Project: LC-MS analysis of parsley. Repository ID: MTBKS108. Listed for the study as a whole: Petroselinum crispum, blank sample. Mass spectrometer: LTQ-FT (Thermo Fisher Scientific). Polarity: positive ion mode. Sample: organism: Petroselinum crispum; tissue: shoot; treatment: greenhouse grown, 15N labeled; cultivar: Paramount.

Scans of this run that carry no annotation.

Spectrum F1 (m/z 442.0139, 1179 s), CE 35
# m/z|abundance
258.7359|8
312.1549|13
314.8988|10
338.4065|32
366.8988|10
383.2003|41
396.0594|100
400.8991|17
425.0577|23

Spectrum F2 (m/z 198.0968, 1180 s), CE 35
# m/z|abundance
68.9657|43
78.9806|28
80.9461|48
82.9303|99
85.9799|19
92.9464|48
94.9991|64
96.9646|100
100.0180|42
106.9768|55
111.1014|31
114.0643|27
120.9592|59
125.0462|21
128.0462|25
156.1532|19
163.1424|20
180.0937|70

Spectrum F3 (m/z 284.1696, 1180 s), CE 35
# m/z|abundance
94.8749|5
104.9184|20
125.0105|3
126.9630|12
149.1766|3
163.0763|3
166.9913|3
177.9961|4
181.1376|3
230.8913|31
238.0678|10
239.1428|6
243.0862|5
248.1394|37
248.9160|100
266.3006|24
268.0356|4
270.1278|29

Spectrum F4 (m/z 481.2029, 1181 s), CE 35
# m/z|abundance
136.9668|2
147.0329|3
164.9429|17
182.9949|100
463.0502|3

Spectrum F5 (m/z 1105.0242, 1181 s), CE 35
# m/z|abundance
814.7898|100

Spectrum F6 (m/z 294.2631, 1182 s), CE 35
# m/z|abundance
173.1504|2
176.9228|4
248.9559|100
276.1227|11
277.0273|4

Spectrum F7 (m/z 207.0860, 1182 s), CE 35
# m/z|abundance
88.9975|25
107.0712|3
118.9996|5
127.0162|11
128.9579|18
133.0599|50
145.0507|34
146.9270|13
151.0715|100
160.9888|15
163.0940|4
164.9757|6
171.0278|8
175.0088|4
176.0966|4
178.9979|10
188.9884|90
190.9995|6

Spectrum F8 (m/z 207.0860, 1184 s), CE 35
# m/z|abundance
88.9971|17
110.9312|4
118.8961|3
126.9418|6
128.9949|11
132.9981|36
145.0095|25
146.9659|14
150.9515|100
160.8807|12
164.9888|5
171.0145|6
175.0502|6
176.1337|4
177.0647|5
179.0154|7
189.0126|73
190.9479|4

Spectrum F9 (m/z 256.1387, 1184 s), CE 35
# m/z|abundance
97.1010|5
124.0253|26
130.1191|43
131.1491|9
174.0965|8
174.9870|5
178.1621|7
181.9814|8
191.1271|6
195.1322|6
196.1751|13
210.8873|27
212.0749|14
214.9626|18
220.1861|19
228.2334|17
238.0826|100
239.0994|59

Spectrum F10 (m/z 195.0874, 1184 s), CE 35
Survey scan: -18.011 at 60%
# m/z|abundance
133.1372|5
135.0705|2
138.0276|100
146.9879|3
149.0313|7
151.0160|5
167.0660|6
176.9651|22

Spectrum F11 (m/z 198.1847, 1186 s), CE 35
# m/z|abundance
69.0015|39
78.8861|25
80.9731|59
82.9664|95
85.9942|21
93.0203|38
95.0078|45
96.9619|100
100.0538|32
107.0008|53
109.0360|20
111.0298|36
114.0246|27
121.0013|48
125.0187|19
128.0495|30
162.9803|26
179.9999|65

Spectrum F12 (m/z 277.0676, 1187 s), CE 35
# m/z|abundance
147.0960|2
177.0821|2
187.0577|2
219.0717|2
231.0113|13
235.0599|100
249.2283|4
259.1163|19

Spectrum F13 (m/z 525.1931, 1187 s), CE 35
# m/z|abundance
165.0202|14
182.9443|100
362.6964|4

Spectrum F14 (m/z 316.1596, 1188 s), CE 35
# m/z|abundance
100.9940|4
136.9411|24
253.2481|4
269.8420|5
271.0958|5
272.1979|3
273.0934|2
274.1591|4
274.9359|6
280.9457|2
298.1572|14
298.8441|100

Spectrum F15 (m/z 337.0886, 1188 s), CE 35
# m/z|abundance
131.0216|28
135.1688|7
164.9613|6
189.0427|16
203.1825|15
204.9555|8
206.9347|9
215.1603|10
228.9890|9
246.7367|8
249.3079|10
276.9540|30
278.1249|7
283.3148|5
291.0792|21
301.1653|10
309.2469|27
318.9879|100

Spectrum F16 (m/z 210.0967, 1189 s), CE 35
# m/z|abundance
174.9484|4
192.1990|11
192.8819|100

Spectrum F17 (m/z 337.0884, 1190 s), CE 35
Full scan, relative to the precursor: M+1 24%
# m/z|abundance
125.0897|17
130.9727|15
149.0743|11
158.1284|13
203.2385|13
207.0051|62
242.1275|13
243.2065|20
249.2435|48
275.1180|15
277.1072|25
290.8080|40
292.0291|13
293.2451|19
300.7619|19
309.0692|26
319.0997|100
319.8099|13

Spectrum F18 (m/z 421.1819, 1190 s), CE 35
# m/z|abundance
136.9375|7
165.0319|10
183.0321|100
322.9762|2
362.2449|2
385.1989|2
403.0891|3

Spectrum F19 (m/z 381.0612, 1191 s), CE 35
# m/z|abundance
183.0029|6
201.1374|46
216.8113|6
218.9803|79
249.0043|8
255.2119|8
265.1362|9
270.8882|8
274.8105|6
291.0001|22
299.0341|7
319.0654|32
321.0027|35
334.8896|24
337.2180|30
345.0982|15
353.8558|7
363.0038|100

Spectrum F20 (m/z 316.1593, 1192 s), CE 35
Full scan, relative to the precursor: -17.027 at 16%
# m/z|abundance
101.0260|4
136.9162|21
154.0209|2
158.9917|2
256.1095|3
257.0013|2
270.2858|3
271.1216|4
273.3303|4
275.1257|7
280.8624|3
298.2824|22
298.9766|100

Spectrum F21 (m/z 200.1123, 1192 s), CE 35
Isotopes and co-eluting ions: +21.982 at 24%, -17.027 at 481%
# m/z|abundance
69.0489|5
81.0653|6
83.0220|14
92.8607|12
96.9665|8
101.0930|6
108.0481|5
115.9628|6
122.0795|12
152.0685|5
154.1561|13
156.0528|6
158.9743|40
172.1383|26
177.1544|5
181.8792|84
182.9436|100
185.0603|5

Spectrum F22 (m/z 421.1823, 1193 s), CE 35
# m/z|abundance
137.0491|11
146.9053|2
164.9189|15
183.0874|100
285.2568|2
375.1590|3
403.2035|5

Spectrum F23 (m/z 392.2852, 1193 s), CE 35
# m/z|abundance
128.9748|3
149.0274|100
150.0742|51
167.0374|24
168.1166|10
253.1194|3
260.7400|4
278.9893|16
279.9349|16
333.0356|12
347.1491|5
362.8838|3
373.9424|7

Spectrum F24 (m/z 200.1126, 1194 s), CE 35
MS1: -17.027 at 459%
# m/z|abundance
68.9227|7
70.0425|8
71.9669|8
81.9911|9
84.0140|11
100.0453|7
110.9830|7
111.9474|7
120.9905|7
128.0591|6
130.0181|8
139.9819|7
158.0325|7
158.8526|24
164.1682|10
181.9307|100
183.0359|87
191.1448|6

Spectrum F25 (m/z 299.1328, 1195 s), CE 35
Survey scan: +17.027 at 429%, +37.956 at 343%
# m/z|abundance
100.8814|17
174.9937|6
225.0247|8
229.2822|11
238.9755|12
241.2104|8
244.9896|6
253.0350|11
255.1683|8
257.1381|11
263.0975|12
268.2906|7
271.2093|15
275.7373|5
280.3120|40
281.1250|89
283.1001|100
285.1411|7

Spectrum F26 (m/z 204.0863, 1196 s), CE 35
# m/z|abundance
59.9508|100
83.9045|6
85.0149|23
96.0965|12
113.9817|44
125.9909|36
127.0005|5
138.0058|21
143.9058|17
144.8874|83
150.0509|7
156.0597|21
161.9647|12
163.0438|29
168.0337|67
176.1309|8
185.9737|53
187.0336|27

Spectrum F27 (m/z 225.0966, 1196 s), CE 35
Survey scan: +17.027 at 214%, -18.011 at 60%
# m/z|abundance
105.0155|5
119.0535|4
120.9854|5
127.0053|3
136.9804|4
147.0460|6
151.0391|5
161.1278|5
165.0279|6
179.0218|10
183.0006|4
184.0273|7
188.9627|7
197.1562|7
206.9692|100
208.2130|8
209.0845|29
211.0055|4

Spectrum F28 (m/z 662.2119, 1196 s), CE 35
# m/z|abundance
240.8924|7
258.8715|30
269.0258|11
287.1176|42
305.0284|44
321.3256|11
322.6874|22
333.1372|17
389.0807|12
415.1727|10
433.2042|11
450.9355|18
460.9493|9
468.7764|10
478.9489|100
479.9611|7
492.8726|7
608.5994|39

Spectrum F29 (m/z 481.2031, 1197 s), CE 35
# m/z|abundance
136.9685|3
146.9750|5
164.9865|7
165.9861|10
182.9928|100
184.1306|59
259.9513|3
321.1571|2

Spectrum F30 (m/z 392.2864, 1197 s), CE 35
# m/z|abundance
148.9694|100
150.0009|51
166.9170|18
167.9417|15
183.9803|8
231.1685|3
268.3004|3
271.9822|5
279.0868|33
280.0859|34
286.0387|5
294.0214|3
302.0904|6
304.1079|4
331.9639|4
333.1273|8
337.0494|3
373.9348|11

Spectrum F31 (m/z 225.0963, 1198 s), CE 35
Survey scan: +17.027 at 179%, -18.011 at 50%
# m/z|abundance
86.9079|5
104.9926|8
118.9802|4
126.9980|3
138.9664|4
146.9920|7
160.8896|7
165.0082|5
169.1221|4
179.0478|12
183.0178|5
183.9427|6
189.0248|6
197.0730|8
206.9998|100
208.0705|7
209.0517|40
211.0427|4

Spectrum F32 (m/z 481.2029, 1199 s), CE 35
# m/z|abundance
137.0137|4
147.9668|2
164.9924|17
166.0160|17
183.0725|100
184.1478|52
352.1351|9
373.9488|4

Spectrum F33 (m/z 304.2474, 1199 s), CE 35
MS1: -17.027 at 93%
# m/z|abundance
141.0530|10
142.0934|5
142.8939|4
151.0808|5
198.9796|16
217.8701|5
228.9508|5
237.1235|4
240.7750|8
245.0355|11
257.9839|25
259.0691|4
262.9368|34
268.1226|4
276.1300|9
286.1951|78
286.9487|100
292.7992|5

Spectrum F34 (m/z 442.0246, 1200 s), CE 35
# m/z|abundance
245.1676|89
260.2757|54
283.0893|24
313.3866|35
315.2802|64
329.0493|23
335.1523|48
336.6671|28
338.2791|75
349.0328|52
350.3607|28
351.7104|33
353.1233|29
361.1907|33
368.9001|64
380.7497|100
382.4229|60
424.3886|86

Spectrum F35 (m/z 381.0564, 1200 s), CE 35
# m/z|abundance
147.1955|5
182.9877|5
201.0743|44
207.2190|4
219.0640|22
250.8141|16
261.0500|11
274.9561|6
282.9214|5
319.0100|9
321.2279|6
321.8851|6
323.3652|4
334.8844|16
337.1147|22
339.2329|4
345.2161|10
362.8964|100

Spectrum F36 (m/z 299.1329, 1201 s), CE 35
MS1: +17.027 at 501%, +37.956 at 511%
# m/z|abundance
100.9039|9
125.0275|5
136.9655|29
222.0007|9
226.9044|6
236.8477|5
241.0560|7
253.1125|15
255.1501|6
256.1497|7
257.0963|5
258.0455|10
262.9308|11
271.0525|20
281.2066|95
283.1278|100
284.1759|20
296.9762|8

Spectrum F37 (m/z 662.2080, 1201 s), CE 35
# m/z|abundance
240.8938|5
258.9056|10
268.9183|11
287.1506|47
305.0640|89
321.8402|10
323.1172|29
389.1987|14
414.9214|21
432.8408|10
450.5485|15
461.3018|6
469.1742|5
478.8625|100
500.2316|6
510.3818|7
626.3524|14
644.0688|6

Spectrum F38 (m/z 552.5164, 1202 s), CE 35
# m/z|abundance
223.0191|51
301.2830|16
348.0654|19
361.0202|46
362.2398|26
369.0668|43
370.1595|45
370.9942|100
374.0262|38
419.2464|17
422.1533|43
460.9162|42
508.9498|40
534.9921|40

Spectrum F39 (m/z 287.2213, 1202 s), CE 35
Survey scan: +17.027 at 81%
# m/z|abundance
102.8948|3
124.9607|100
135.0632|9
169.0140|4
174.9633|7
182.9028|4
186.0665|5
187.1741|9
195.1473|4
203.0779|58
206.0504|4
222.8614|7
224.9446|10
227.0492|6
241.0842|6
250.8009|8
259.2173|4
269.1284|44

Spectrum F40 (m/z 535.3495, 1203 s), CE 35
# m/z|abundance
267.0372|13
281.1648|39
353.0624|6
519.2025|100

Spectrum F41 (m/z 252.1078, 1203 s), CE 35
# m/z|abundance
104.0938|4
117.8898|2
124.0135|3
141.0553|6
170.9728|2
174.9208|5
181.0574|3
191.9792|2
193.0957|32
194.1551|4
196.1148|6
203.1746|3
207.0852|100
210.9256|13
217.0260|4
233.9260|50
234.9491|19
243.0224|8

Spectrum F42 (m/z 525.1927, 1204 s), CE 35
# m/z|abundance
147.9881|4
183.0906|100
184.0238|69
325.8776|11
344.1708|8
348.9672|17
352.0773|10
363.8726|14
364.9837|9
382.2395|6
384.1913|7
392.1388|4
432.0007|9
450.0677|4
463.0002|3
466.1060|18
506.1022|4
507.9598|6

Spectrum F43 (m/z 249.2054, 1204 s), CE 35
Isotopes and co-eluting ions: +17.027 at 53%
# m/z|abundance
100.9449|3
114.8394|28
116.9384|11
172.9895|100
175.0017|8
188.9564|4
191.0201|3
193.1526|3
202.9429|5
221.0853|4
231.0751|37

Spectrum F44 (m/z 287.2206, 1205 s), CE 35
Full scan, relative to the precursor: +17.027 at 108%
# m/z|abundance
110.8868|3
124.9815|100
135.1124|9
155.1972|5
156.9661|3
174.9604|6
186.8055|5
201.1959|2
203.0359|43
222.8698|4
224.9579|4
229.1062|3
241.1013|17
245.0511|7
246.0112|3
251.0370|5
259.1725|11
269.1933|22

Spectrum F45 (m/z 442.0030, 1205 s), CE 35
# m/z|abundance
217.1938|24
229.0471|18
248.8970|9
253.1528|33
271.3401|15
276.1808|27
307.8285|42
315.8191|19
350.2579|14
359.0829|17
368.1338|21
382.6992|22
389.1335|10
395.8390|100
397.4090|22
398.0372|22
412.0177|10
423.4350|41

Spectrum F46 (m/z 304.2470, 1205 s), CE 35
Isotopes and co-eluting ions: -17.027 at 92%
# m/z|abundance
198.9734|7
202.9150|5
206.1432|6
222.9648|10
224.1209|3
228.1324|6
231.9745|5
246.1154|5
257.9854|21
258.9284|7
262.9427|49
263.9214|3
268.1630|9
274.3318|5
286.1239|96
286.8546|100
294.9900|13
302.2551|5

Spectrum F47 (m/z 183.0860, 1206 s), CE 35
# m/z|abundance
129.0079|3
137.1136|17
141.9112|4
147.0545|17
164.9584|100

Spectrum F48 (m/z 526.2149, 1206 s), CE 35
# m/z|abundance
165.0372|11
165.9368|18
183.0172|100
184.1071|47
198.9310|3
310.0919|7
349.9522|8
352.2441|4
363.4261|20
364.1966|6
365.2896|9
389.2225|3
397.1572|3
419.9398|3
423.7484|9
508.2732|4

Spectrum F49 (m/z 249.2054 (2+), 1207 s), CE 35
# m/z|abundance
100.9040|7
114.2694|2
114.9917|35
116.9460|15
172.3085|10
173.0626|100
174.9957|10
188.9067|3
191.0823|2
193.1212|5
203.0146|6
206.8953|2
220.9877|8
230.9911|37

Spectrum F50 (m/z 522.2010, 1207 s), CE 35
# m/z|abundance
163.0444|18
183.0265|6
324.9687|32
337.7496|16
342.7064|100
360.0085|15
379.9389|8
417.8264|8
486.3563|33
504.6924|23
520.0829|12

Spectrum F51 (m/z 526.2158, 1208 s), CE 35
# m/z|abundance
165.0280|11
166.1670|8
183.0837|100
184.2156|37
259.8722|3
287.0675|5
344.8101|4
347.3937|4
352.1010|5
363.8911|5
365.2571|4
396.8685|3
428.2491|8
481.2552|2
507.7910|6

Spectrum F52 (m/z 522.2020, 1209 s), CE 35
# m/z|abundance
179.7923|7
184.1762|14
286.2491|5
313.9521|11
324.9799|50
339.0294|15
342.7380|100
371.0360|11
434.2629|23
448.3794|14
481.5174|14
486.0972|11
486.8614|18
494.4404|28
503.7307|23
504.3481|18
505.1761|11

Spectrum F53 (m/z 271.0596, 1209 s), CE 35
# m/z|abundance
108.9212|6
126.9609|2
135.1111|4
146.9714|4
152.9503|24
153.8854|5
162.9283|3
172.9902|4
202.9610|100
206.9714|3
211.0752|4
225.0735|14
226.9759|4
229.1037|12
230.0261|6
235.1968|4
243.0692|11
253.1182|32

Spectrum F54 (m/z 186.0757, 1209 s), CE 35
# m/z|abundance
60.0587|3
88.0701|5
98.0197|2
98.9354|10
113.9994|81
115.9108|2
125.9955|100
127.0870|5
137.8464|2
140.0756|9
141.9554|5
155.9661|2
157.1193|4
158.0058|6
168.0197|26

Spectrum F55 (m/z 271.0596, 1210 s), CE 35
# m/z|abundance
108.9677|9
118.9787|4
120.8963|2
135.0827|3
147.1308|4
152.9898|19
161.0566|2
197.0679|2
203.0203|100
211.1762|3
222.7962|4
225.0048|4
228.0594|3
229.1911|7
230.0216|9
235.2763|2
243.1327|5
253.1496|29

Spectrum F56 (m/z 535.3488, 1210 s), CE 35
# m/z|abundance
249.0961|3
264.9868|4
267.0262|12
281.0577|51
282.9416|3
353.1409|4
517.4057|2
519.2608|100

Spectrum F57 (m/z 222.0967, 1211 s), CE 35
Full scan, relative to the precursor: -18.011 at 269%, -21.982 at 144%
# m/z|abundance
105.0004|2
106.0323|4
122.9212|9
124.0512|4
136.9906|9
152.0486|100
162.0919|3
163.1496|2
172.1202|3
176.0054|7
177.8761|5
179.2297|2
186.8771|28
193.9970|19
203.9785|44
204.9868|33

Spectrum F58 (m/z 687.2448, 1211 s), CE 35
# m/z|abundance
288.9629|16
324.9727|59
342.8912|16
345.1254|17
430.2072|18
432.0676|7
525.0512|100
669.1705|16
670.3825|11

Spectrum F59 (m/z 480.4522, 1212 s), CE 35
# m/z|abundance
147.1152|9
165.0817|17
180.9922|28
182.1090|100
183.0917|68
286.0642|11
287.8730|12
298.0065|17
318.1661|39
342.2662|6
345.3943|20
362.0154|10
380.4630|19
407.3022|18
433.8308|17
461.7787|25

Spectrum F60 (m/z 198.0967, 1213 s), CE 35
# m/z|abundance
68.9552|48
72.0145|25
78.9424|23
80.9726|60
82.9715|100
86.0506|25
92.9196|46
94.9364|55
96.9925|96
99.9930|30
107.0659|50
111.1019|27
114.0460|35
121.0108|55
125.0536|30
128.0006|33
163.0103|27
180.0403|63

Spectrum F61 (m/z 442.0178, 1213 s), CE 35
# m/z|abundance
191.0144|45
234.1153|71
261.2747|30
268.9792|37
324.3257|64
367.7396|45
368.9126|40
377.1072|73
378.2697|24
382.0253|100
395.8122|74
425.0392|43

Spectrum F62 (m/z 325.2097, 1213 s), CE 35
# m/z|abundance
157.0043|3
162.9240|3
203.1018|3
212.0442|3
213.1315|3
268.1307|70
269.1321|100
278.9214|4
280.0397|3
307.0440|6

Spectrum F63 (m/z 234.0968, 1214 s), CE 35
# m/z|abundance
92.9901|6
104.9717|16
122.0167|46
134.8756|5
147.9642|9
161.8984|7
171.0726|9
173.0301|8
175.0058|8
177.8338|11
188.0795|18
189.8716|73
192.8990|100
203.9054|9
210.8899|13
213.2706|6
216.0157|95
217.0932|38

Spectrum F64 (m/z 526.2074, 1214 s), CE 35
# m/z|abundance
165.0439|6
166.0990|11
181.9869|11
183.0169|100
184.0427|95
292.2577|5
346.0659|19
362.7408|7
363.6875|23
365.1167|57
407.2270|10
464.0696|4
467.0433|14
479.7781|6
481.7005|5
507.8680|16
508.6885|6
509.4168|5

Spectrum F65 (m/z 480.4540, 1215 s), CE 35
# m/z|abundance
148.0957|16
182.0267|54
183.0688|100
221.0700|11
229.2111|12
288.3486|14
303.1138|36
304.0554|25
330.9901|10
338.1821|12
350.9461|8
382.0623|10
383.0866|22
387.9804|19
404.2242|24
419.2175|10
462.7328|35
463.3920|19

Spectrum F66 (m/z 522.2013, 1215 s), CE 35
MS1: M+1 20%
# m/z|abundance
165.1386|15
174.8123|10
182.9350|85
288.9547|15
325.1342|45
326.0841|53
343.2194|100
343.9918|42
357.3761|6
370.8857|8
388.9900|9
419.2330|13
424.9426|7
431.4276|10
465.0236|9
503.3655|22
505.0320|25
505.7025|18

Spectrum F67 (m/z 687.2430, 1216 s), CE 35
# m/z|abundance
285.3516|5
289.0870|4
324.9441|57
342.6808|29
345.1357|14
364.9893|6
431.5292|2
449.0132|2
503.0931|5
524.9385|100
553.1551|3
569.2570|3
668.7452|7

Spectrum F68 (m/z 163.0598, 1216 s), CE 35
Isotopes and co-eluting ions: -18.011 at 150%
# m/z|abundance
60.9118|4
84.9632|6
88.9961|8
98.9311|3
100.9821|3
102.9641|24
107.0043|28
114.9673|3
116.9391|100
120.9624|32
126.9989|9
130.9612|4
134.9417|29
144.9746|88

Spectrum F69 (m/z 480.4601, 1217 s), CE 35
# m/z|abundance
147.8805|5
164.9579|14
181.9513|20
183.1496|74
183.9651|100
209.9619|7
298.2362|10
300.3058|6
300.9929|18
303.0483|8
304.0779|13
352.4322|5
382.8380|18
413.6678|7
415.3944|6
434.8913|15
436.0283|11
462.2591|10

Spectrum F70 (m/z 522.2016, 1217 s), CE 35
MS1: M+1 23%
# m/z|abundance
162.8967|14
183.1403|53
213.2062|13
283.2820|11
325.0696|100
325.9492|54
343.3524|58
344.0333|45
361.0482|20
387.0488|21
389.0753|25
419.3367|31
425.2438|8
462.8602|11
484.2500|13
487.9451|10
503.1905|29
505.0021|55

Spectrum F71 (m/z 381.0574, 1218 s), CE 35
# m/z|abundance
201.0009|57
218.9014|43
225.0818|14
233.0789|19
249.0376|13
265.2209|33
291.0482|13
301.0725|15
306.8630|13
319.1299|25
321.0323|18
334.9603|39
336.9814|38
345.0643|17
349.2350|10
350.9897|34
353.2214|14
363.0118|100

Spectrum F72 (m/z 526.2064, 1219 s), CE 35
# m/z|abundance
165.0081|22
166.1648|4
183.0267|100
184.0820|75
291.1158|8
342.1616|7
344.0962|6
345.3033|9
347.2180|6
364.6772|34
365.4031|35
381.1338|5
396.1550|9
435.4343|13
436.9018|5
463.2925|8
482.1375|7
508.1347|5

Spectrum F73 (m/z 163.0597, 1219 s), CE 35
# m/z|abundance
60.9103|3
88.9668|8
90.9506|3
98.9725|4
102.9214|20
107.0076|25
114.9588|5
116.9894|100
120.9609|37
126.9465|12
130.9139|3
134.9512|17
144.9364|84

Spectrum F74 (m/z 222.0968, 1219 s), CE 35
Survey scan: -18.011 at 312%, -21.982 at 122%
# m/z|abundance
89.9001|2
105.8509|4
122.1552|3
122.8962|11
123.9740|2
137.0248|9
137.8663|3
152.0044|100
169.0934|3
172.0611|5
176.1415|10
178.0504|3
180.9105|17
194.0613|16
204.0919|44
205.0120|16
210.0111|3
